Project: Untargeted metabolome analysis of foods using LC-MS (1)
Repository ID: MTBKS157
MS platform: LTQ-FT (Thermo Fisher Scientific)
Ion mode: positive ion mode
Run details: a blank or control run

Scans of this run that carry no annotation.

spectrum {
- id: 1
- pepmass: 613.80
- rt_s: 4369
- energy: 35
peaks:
216.23,"28"
372.94,"40"
394.98,"27"
556.45,"38"
577.80,"45"
596.30,"100"
}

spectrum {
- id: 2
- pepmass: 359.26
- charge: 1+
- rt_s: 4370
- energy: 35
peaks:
177.08,"5"
232.87,"6"
251.29,"22"
265.14,"20"
281.92,"5"
310.09,"9"
316.26,"6"
323.06,"13"
338.91,"9"
341.39,"100"
}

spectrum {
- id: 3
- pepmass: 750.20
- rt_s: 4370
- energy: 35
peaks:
250.32,"78"
251.91,"51"
273.00,"100"
}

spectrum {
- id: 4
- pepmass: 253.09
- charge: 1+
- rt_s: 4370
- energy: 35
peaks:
151.12,"100"
151.93,"81"
153.01,"27"
197.00,"22"
209.20,"32"
213.10,"21"
227.07,"60"
236.61,"30"
237.21,"96"
240.16,"33"
}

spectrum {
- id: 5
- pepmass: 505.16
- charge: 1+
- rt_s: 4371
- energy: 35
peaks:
146.51,"64"
221.28,"85"
253.03,"81"
254.27,"100"
272.11,"32"
305.96,"78"
460.29,"81"
}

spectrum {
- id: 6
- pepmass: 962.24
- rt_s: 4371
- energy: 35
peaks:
573.13,"100"
848.90,"96"
}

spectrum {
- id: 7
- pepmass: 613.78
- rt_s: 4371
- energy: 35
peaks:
342.03,"88"
373.36,"24"
415.61,"52"
451.67,"82"
454.51,"73"
493.34,"100"
582.63,"70"
}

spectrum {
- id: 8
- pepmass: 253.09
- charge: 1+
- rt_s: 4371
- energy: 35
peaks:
129.91,"30"
151.05,"76"
152.10,"94"
153.03,"64"
177.18,"18"
219.19,"29"
226.16,"39"
228.28,"21"
237.16,"100"
239.22,"69"
}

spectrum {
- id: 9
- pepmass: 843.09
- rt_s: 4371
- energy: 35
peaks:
734.43,"100"
827.78,"68"
}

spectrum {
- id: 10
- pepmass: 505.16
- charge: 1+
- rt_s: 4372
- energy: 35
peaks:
193.30,"54"
271.37,"100"
290.95,"59"
443.32,"41"
488.45,"30"
}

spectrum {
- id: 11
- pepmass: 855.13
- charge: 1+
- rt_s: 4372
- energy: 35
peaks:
603.87,"16"
605.08,"100"
655.73,"17"
774.16,"27"
791.16,"11"
811.47,"13"
838.45,"16"
}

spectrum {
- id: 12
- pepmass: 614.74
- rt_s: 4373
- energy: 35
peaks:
224.68,"74"
319.09,"45"
412.23,"100"
596.03,"26"
597.68,"72"
}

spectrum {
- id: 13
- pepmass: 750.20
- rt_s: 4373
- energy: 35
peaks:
211.80,"100"
565.12,"62"
}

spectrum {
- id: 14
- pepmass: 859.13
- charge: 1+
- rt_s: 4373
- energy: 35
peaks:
348.35,"18"
605.91,"95"
607.01,"100"
709.62,"22"
784.85,"23"
840.79,"62"
}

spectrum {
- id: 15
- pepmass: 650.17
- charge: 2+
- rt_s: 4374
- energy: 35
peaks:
398.00,"3"
524.13,"100"
638.07,"4"
}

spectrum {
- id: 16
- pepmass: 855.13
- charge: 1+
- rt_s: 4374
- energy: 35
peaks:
603.17,"100"
}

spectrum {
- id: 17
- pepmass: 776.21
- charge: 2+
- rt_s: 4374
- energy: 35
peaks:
400.66,"31"
414.15,"42"
758.06,"100"
758.95,"14"
1075.60,"18"
1168.37,"23"
1533.71,"7"
}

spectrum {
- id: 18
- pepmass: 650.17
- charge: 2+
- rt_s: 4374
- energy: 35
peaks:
524.32,"100"
}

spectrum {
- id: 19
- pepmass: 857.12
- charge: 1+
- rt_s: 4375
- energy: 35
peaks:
354.97,"6"
606.17,"100"
607.25,"46"
646.14,"9"
840.42,"7"
}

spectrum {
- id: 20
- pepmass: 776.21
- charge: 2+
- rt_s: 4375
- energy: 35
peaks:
655.40,"100"
708.98,"87"
758.56,"95"
1225.89,"80"
1448.15,"17"
}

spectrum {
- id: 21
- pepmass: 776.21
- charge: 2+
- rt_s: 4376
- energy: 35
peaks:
585.04,"87"
1471.33,"100"
}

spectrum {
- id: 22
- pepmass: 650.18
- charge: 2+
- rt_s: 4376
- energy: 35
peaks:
398.02,"2"
524.10,"100"
524.73,"37"
}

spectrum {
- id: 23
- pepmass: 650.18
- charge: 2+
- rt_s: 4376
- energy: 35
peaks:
397.88,"6"
524.14,"100"
815.57,"2"
}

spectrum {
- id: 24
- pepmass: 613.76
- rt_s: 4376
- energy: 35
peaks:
361.36,"100"
362.00,"43"
429.77,"63"
486.52,"87"
557.99,"22"
}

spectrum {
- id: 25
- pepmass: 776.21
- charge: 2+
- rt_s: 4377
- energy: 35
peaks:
705.24,"77"
779.27,"100"
942.71,"64"
1389.02,"92"
1532.06,"27"
}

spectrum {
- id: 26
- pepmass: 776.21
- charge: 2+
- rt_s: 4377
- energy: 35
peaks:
524.02,"100"
743.80,"35"
}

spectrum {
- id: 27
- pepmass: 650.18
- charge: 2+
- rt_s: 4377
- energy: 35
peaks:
524.12,"100"
}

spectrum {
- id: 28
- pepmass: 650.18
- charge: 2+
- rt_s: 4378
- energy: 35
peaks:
397.87,"2"
524.13,"100"
524.79,"20"
}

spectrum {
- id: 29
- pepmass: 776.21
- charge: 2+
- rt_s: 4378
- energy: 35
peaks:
385.33,"28"
606.95,"14"
651.45,"100"
730.49,"36"
759.04,"13"
793.35,"58"
1067.03,"12"
1191.13,"12"
1451.82,"10"
}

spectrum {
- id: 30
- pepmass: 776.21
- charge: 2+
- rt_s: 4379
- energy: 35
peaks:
294.19,"32"
434.29,"100"
523.17,"44"
696.53,"76"
758.13,"37"
1481.32,"82"
}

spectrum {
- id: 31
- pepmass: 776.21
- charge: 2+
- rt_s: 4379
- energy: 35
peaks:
227.13,"59"
433.22,"86"
524.40,"89"
645.96,"56"
650.78,"100"
655.18,"20"
732.91,"81"
758.86,"90"
1474.26,"14"
1541.37,"26"
}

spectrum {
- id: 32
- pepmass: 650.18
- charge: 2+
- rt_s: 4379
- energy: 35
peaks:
524.19,"37"
524.80,"100"
}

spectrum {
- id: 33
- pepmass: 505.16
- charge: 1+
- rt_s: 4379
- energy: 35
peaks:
233.26,"22"
253.20,"91"
254.17,"100"
255.22,"67"
333.14,"40"
443.09,"23"
447.46,"31"
461.32,"61"
475.14,"39"
489.47,"40"
}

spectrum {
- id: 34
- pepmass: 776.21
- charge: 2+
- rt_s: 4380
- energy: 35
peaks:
414.38,"17"
439.15,"25"
506.78,"35"
525.07,"100"
579.10,"31"
758.53,"15"
1414.97,"13"
1421.05,"28"
1509.09,"42"
1544.17,"15"
}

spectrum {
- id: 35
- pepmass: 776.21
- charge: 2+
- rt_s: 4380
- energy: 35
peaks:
506.77,"12"
524.90,"32"
730.65,"100"
}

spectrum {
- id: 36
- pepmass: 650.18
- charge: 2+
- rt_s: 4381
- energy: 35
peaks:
524.10,"18"
524.77,"100"
}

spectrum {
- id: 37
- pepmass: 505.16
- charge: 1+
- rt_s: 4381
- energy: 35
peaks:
233.06,"8"
253.20,"35"
254.11,"100"
255.26,"27"
324.99,"12"
333.36,"6"
389.29,"8"
450.66,"7"
456.95,"9"
489.44,"28"
}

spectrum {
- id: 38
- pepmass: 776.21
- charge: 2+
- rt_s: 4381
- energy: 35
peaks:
517.51,"37"
524.99,"36"
758.62,"100"
760.14,"34"
764.72,"47"
1419.88,"23"
1486.10,"16"
1541.65,"20"
}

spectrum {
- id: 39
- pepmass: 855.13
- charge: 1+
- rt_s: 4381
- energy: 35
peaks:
602.98,"100"
674.98,"4"
783.38,"10"
823.00,"8"
}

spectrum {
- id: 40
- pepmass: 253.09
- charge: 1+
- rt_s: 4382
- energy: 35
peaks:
130.00,"5"
150.93,"92"
152.14,"14"
154.32,"6"
183.14,"4"
197.01,"11"
210.32,"11"
225.15,"22"
238.08,"18"
253.14,"100"
}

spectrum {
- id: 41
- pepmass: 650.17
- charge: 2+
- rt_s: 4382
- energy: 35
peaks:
524.52,"100"
525.29,"14"
}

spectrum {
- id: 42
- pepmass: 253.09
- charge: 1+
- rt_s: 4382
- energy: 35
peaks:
129.05,"4"
140.96,"8"
151.02,"82"
152.04,"18"
167.07,"3"
169.05,"4"
197.06,"9"
225.13,"14"
237.98,"17"
253.13,"100"
}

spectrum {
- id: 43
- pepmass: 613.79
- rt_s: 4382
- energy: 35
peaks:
253.32,"18"
343.20,"27"
344.04,"31"
361.07,"100"
467.81,"17"
506.83,"29"
511.10,"24"
567.54,"38"
595.38,"57"
598.11,"26"
}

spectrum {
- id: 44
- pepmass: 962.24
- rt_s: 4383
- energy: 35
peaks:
761.79,"100"
}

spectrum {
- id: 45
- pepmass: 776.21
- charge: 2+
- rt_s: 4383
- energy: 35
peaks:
412.03,"23"
507.07,"33"
507.82,"47"
524.87,"100"
539.25,"29"
543.58,"24"
735.92,"36"
759.04,"81"
759.97,"32"
1549.88,"20"
}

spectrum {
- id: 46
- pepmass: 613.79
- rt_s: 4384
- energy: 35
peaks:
314.71,"24"
361.06,"100"
362.12,"13"
478.33,"14"
487.36,"37"
488.05,"13"
567.31,"50"
568.25,"15"
595.10,"37"
596.07,"32"
}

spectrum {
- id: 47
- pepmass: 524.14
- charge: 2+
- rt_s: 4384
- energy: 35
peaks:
398.15,"100"
398.81,"29"
406.78,"2"
411.10,"2"
418.31,"2"
}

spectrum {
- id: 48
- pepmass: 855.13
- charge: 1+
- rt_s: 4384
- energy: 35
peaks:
353.09,"8"
561.24,"3"
603.96,"21"
605.02,"100"
606.10,"27"
734.59,"6"
810.15,"8"
}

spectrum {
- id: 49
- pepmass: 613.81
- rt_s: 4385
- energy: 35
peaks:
253.17,"9"
315.04,"9"
343.30,"5"
361.06,"100"
361.98,"19"
487.31,"17"
559.00,"8"
567.09,"20"
595.12,"19"
596.18,"22"
}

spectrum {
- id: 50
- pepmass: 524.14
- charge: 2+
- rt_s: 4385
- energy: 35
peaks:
398.34,"100"
407.00,"3"
412.53,"2"
}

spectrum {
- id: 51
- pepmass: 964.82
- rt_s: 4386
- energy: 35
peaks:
285.58,"34"
459.00,"75"
837.97,"100"
853.92,"62"
900.18,"33"
}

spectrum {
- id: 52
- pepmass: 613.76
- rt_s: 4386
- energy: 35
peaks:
360.02,"23"
360.97,"100"
443.30,"5"
487.21,"16"
558.51,"9"
567.34,"11"
568.21,"12"
595.29,"46"
596.22,"21"
}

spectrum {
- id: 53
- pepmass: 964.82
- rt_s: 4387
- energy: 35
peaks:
314.83,"100"
}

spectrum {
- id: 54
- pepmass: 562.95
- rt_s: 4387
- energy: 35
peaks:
297.22,"34"
341.22,"50"
388.98,"36"
437.32,"23"
474.30,"24"
478.78,"23"
503.51,"48"
506.63,"38"
544.14,"100"
545.46,"38"
}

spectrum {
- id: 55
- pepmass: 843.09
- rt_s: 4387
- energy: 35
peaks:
590.05,"100"
591.41,"8"
725.30,"23"
825.74,"25"
}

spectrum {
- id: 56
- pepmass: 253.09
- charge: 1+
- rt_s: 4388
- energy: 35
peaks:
129.06,"2"
150.97,"15"
152.03,"4"
167.14,"1"
185.13,"1"
197.11,"1"
225.26,"2"
238.19,"3"
239.00,"1"
253.10,"100"
}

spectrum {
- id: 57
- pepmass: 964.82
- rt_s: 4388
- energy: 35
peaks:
367.29,"100"
451.97,"20"
459.02,"30"
598.19,"14"
714.09,"27"
722.56,"29"
}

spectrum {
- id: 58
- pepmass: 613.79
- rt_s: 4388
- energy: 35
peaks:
220.76,"11"
317.04,"35"
344.17,"38"
356.30,"72"
359.43,"11"
361.01,"100"
469.70,"12"
527.61,"24"
567.08,"41"
594.66,"19"
}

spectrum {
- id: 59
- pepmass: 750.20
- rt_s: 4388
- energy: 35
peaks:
422.55,"44"
491.65,"30"
498.54,"39"
512.38,"36"
596.22,"55"
611.13,"34"
623.64,"61"
682.82,"100"
731.71,"28"
}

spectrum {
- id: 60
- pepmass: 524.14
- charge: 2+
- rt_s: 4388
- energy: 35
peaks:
398.34,"100"
411.01,"3"
418.40,"3"
}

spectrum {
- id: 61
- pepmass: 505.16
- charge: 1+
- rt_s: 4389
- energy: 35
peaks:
253.08,"100"
}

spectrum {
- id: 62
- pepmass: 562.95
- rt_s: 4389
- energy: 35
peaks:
311.41,"14"
359.09,"12"
419.42,"18"
436.22,"100"
442.24,"80"
495.49,"52"
497.75,"24"
521.74,"8"
545.50,"69"
}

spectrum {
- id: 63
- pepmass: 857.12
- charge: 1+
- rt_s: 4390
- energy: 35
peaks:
353.27,"10"
559.55,"3"
604.33,"44"
605.12,"100"
606.19,"68"
730.83,"11"
772.50,"7"
822.66,"4"
839.33,"5"
}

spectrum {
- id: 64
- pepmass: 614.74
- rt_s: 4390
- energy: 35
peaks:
319.04,"12"
361.01,"45"
362.21,"41"
362.97,"100"
488.34,"23"
568.06,"19"
569.13,"18"
596.19,"36"
597.04,"57"
600.18,"14"
}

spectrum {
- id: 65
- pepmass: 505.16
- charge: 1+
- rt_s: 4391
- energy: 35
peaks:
253.12,"100"
}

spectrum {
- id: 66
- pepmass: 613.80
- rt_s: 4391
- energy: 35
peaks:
315.08,"21"
317.26,"8"
319.33,"8"
361.17,"100"
362.15,"32"
487.52,"20"
567.19,"36"
587.62,"10"
595.21,"31"
596.20,"17"
}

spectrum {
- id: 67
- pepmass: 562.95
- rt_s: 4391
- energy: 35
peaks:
209.27,"28"
305.27,"26"
307.25,"15"
311.19,"51"
322.03,"100"
490.71,"62"
529.58,"14"
545.39,"81"
}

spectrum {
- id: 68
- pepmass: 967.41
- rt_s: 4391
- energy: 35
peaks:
465.76,"15"
714.98,"37"
762.34,"79"
948.86,"100"
}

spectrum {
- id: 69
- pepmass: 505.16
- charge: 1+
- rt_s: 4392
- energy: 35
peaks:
253.11,"100"
}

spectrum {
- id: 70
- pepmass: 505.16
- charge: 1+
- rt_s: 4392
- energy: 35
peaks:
253.12,"85"
254.15,"100"
312.88,"3"
386.91,"2"
402.61,"4"
431.17,"4"
458.06,"2"
475.55,"5"
480.01,"5"
489.05,"2"
}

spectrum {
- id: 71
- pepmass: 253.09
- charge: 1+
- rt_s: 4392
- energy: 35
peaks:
129.03,"9"
130.08,"16"
151.03,"95"
152.02,"100"
152.98,"31"
168.25,"9"
186.32,"9"
226.19,"25"
239.11,"38"
240.23,"14"
}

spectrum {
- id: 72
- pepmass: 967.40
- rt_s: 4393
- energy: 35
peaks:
461.56,"100"
492.42,"38"
547.96,"23"
715.38,"8"
724.83,"9"
841.84,"36"
930.84,"29"
932.82,"12"
951.77,"20"
}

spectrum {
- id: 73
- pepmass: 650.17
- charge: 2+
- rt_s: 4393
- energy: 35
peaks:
524.59,"51"
525.31,"100"
}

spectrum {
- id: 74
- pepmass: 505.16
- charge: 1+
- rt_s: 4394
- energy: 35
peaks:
253.10,"100"
254.26,"73"
371.58,"4"
460.16,"7"
}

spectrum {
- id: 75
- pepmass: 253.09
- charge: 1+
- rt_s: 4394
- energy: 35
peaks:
130.06,"12"
151.11,"100"
152.02,"93"
152.99,"26"
198.16,"13"
226.16,"19"
227.24,"7"
237.04,"7"
239.17,"39"
240.25,"17"
}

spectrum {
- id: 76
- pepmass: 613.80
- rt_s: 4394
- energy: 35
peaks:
314.94,"16"
341.57,"14"
342.96,"13"
360.96,"100"
362.18,"49"
378.59,"15"
487.07,"19"
567.24,"78"
595.17,"46"
596.07,"57"
}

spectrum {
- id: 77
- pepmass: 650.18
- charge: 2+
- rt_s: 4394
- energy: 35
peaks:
524.95,"100"
525.82,"9"
}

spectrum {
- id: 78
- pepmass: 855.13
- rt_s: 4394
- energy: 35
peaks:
593.76,"43"
603.20,"48"
832.59,"100"
}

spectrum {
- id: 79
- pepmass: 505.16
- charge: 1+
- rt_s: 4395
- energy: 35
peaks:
152.87,"2"
253.16,"66"
254.17,"100"
313.16,"3"
398.69,"5"
406.34,"10"
431.24,"3"
448.36,"3"
460.39,"7"
488.54,"9"
}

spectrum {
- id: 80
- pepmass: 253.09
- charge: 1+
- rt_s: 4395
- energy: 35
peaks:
130.01,"24"
151.03,"82"
151.93,"100"
152.97,"42"
158.30,"12"
198.07,"11"
226.02,"32"
227.31,"11"
239.16,"35"
239.93,"25"
}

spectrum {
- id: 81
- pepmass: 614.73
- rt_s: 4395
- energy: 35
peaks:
229.11,"11"
335.12,"10"
344.00,"35"
344.99,"23"
361.97,"100"
363.10,"17"
568.15,"13"
588.87,"18"
595.95,"25"
597.60,"16"
}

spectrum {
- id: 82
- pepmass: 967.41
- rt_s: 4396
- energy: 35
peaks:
484.29,"100"
}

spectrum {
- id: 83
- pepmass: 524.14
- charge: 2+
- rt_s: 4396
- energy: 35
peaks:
398.36,"100"
399.33,"10"
406.75,"3"
}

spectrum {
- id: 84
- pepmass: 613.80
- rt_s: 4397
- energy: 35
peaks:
314.96,"35"
344.16,"20"
360.17,"12"
361.02,"100"
487.43,"19"
499.12,"17"
567.56,"27"
568.70,"20"
585.43,"19"
596.49,"43"
}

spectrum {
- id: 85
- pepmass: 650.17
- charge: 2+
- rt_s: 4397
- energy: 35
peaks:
399.17,"2"
524.53,"61"
525.15,"100"
525.78,"11"
}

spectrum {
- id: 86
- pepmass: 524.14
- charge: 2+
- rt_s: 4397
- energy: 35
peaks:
398.39,"100"
399.20,"7"
}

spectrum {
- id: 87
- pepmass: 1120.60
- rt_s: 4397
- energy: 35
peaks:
764.18,"100"
}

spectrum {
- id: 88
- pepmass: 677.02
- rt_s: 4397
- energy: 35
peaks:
276.16,"38"
530.52,"33"
592.74,"46"
619.82,"29"
643.37,"11"
654.01,"100"
}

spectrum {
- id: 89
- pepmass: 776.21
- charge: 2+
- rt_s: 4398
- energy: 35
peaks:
336.58,"17"
461.11,"38"
525.32,"17"
567.56,"100"
686.66,"36"
694.82,"59"
730.34,"15"
758.42,"37"
759.13,"17"
1524.25,"14"
}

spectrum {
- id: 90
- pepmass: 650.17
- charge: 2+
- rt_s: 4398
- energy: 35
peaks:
398.10,"5"
524.18,"100"
}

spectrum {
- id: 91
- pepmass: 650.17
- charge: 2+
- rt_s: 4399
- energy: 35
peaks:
524.21,"100"
}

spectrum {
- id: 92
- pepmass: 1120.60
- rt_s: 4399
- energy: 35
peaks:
895.31,"100"
955.93,"63"
}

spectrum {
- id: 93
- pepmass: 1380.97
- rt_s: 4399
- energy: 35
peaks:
650.29,"100"
}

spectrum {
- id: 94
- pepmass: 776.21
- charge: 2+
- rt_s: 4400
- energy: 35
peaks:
329.12,"23"
353.41,"23"
479.61,"15"
481.57,"71"
650.21,"61"
752.20,"100"
759.31,"15"
803.00,"16"
835.57,"54"
1514.26,"53"
}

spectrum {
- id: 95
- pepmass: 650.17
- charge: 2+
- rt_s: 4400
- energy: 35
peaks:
398.04,"7"
524.17,"100"
}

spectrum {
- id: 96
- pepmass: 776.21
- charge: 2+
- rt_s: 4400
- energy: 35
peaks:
649.22,"100"
935.12,"56"
1392.84,"30"
1459.27,"27"
}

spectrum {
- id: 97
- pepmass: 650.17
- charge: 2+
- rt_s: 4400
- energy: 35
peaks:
398.16,"2"
524.33,"100"
}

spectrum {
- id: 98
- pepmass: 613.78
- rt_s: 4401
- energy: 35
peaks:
252.60,"33"
314.87,"13"
356.01,"85"
361.08,"76"
487.07,"100"
500.56,"22"
567.65,"19"
568.57,"10"
595.81,"36"
596.63,"34"
}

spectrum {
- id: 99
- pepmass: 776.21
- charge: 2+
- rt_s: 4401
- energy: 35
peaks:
282.32,"48"
506.86,"56"
741.15,"48"
767.92,"100"
1040.45,"68"
1316.13,"25"
}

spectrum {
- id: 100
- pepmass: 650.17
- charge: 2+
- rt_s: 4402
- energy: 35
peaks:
398.14,"6"
524.17,"100"
}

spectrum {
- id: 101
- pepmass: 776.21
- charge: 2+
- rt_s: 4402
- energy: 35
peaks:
1504.71,"100"
1527.31,"34"
}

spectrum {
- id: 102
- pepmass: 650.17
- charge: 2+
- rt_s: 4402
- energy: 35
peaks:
398.09,"2"
524.08,"100"
524.74,"30"
}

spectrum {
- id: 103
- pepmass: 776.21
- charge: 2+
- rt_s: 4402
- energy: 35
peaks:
525.12,"87"
814.05,"100"
1100.61,"25"
1465.33,"20"
1483.71,"16"
}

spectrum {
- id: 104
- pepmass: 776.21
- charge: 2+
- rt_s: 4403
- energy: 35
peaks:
351.90,"59"
390.34,"36"
452.25,"78"
630.29,"13"
655.55,"88"
758.46,"18"
908.66,"100"
1543.02,"17"
}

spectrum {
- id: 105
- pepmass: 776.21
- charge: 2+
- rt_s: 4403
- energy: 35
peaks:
525.09,"19"
715.37,"32"
758.80,"100"
1510.44,"53"
1543.16,"14"
}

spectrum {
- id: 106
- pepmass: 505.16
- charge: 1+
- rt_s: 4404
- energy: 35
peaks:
253.25,"78"
254.11,"100"
255.13,"55"
259.50,"18"
408.09,"22"
415.09,"18"
478.25,"28"
479.95,"24"
488.71,"59"
489.31,"44"
}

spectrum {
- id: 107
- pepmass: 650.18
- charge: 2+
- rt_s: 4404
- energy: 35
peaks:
524.09,"20"
524.70,"100"
}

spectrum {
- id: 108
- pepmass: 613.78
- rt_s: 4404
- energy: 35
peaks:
303.13,"31"
317.26,"49"
360.95,"30"
441.53,"10"
487.57,"15"
525.10,"10"
567.48,"19"
578.74,"100"
594.82,"37"
595.73,"36"
}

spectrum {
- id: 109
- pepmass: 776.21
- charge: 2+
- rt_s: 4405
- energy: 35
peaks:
914.82,"16"
1442.40,"100"
}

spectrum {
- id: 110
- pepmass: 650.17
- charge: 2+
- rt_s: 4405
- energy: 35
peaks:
524.61,"100"
}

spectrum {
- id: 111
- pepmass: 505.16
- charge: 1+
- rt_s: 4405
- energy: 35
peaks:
253.02,"41"
254.17,"100"
255.49,"32"
419.41,"66"
469.45,"22"
}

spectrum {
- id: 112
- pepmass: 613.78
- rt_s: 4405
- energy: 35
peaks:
290.98,"25"
361.13,"100"
383.30,"43"
409.08,"19"
468.20,"53"
507.22,"81"
553.52,"30"
559.26,"18"
595.73,"84"
596.41,"43"
}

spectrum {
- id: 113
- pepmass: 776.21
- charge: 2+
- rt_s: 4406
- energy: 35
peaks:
433.36,"20"
669.67,"46"
731.45,"34"
733.22,"100"
758.74,"69"
803.96,"22"
949.56,"49"
1123.56,"39"
1308.29,"42"
1323.33,"62"
}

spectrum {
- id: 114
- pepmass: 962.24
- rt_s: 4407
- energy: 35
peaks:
684.37,"100"
}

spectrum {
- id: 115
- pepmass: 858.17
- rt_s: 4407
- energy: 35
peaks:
378.66,"11"
407.63,"5"
588.47,"6"
606.22,"100"
830.07,"6"
}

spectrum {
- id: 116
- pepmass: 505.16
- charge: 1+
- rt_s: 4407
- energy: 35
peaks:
245.29,"29"
255.26,"34"
293.41,"53"
313.18,"10"
349.50,"26"
443.08,"68"
489.47,"100"
}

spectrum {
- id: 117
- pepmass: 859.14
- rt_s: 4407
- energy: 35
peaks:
605.96,"100"
820.60,"32"
}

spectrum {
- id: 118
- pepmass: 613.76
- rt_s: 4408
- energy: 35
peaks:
361.21,"42"
365.39,"49"
425.00,"42"
440.92,"64"
455.40,"52"
469.08,"77"
487.03,"100"
559.35,"39"
576.46,"94"
596.32,"37"
}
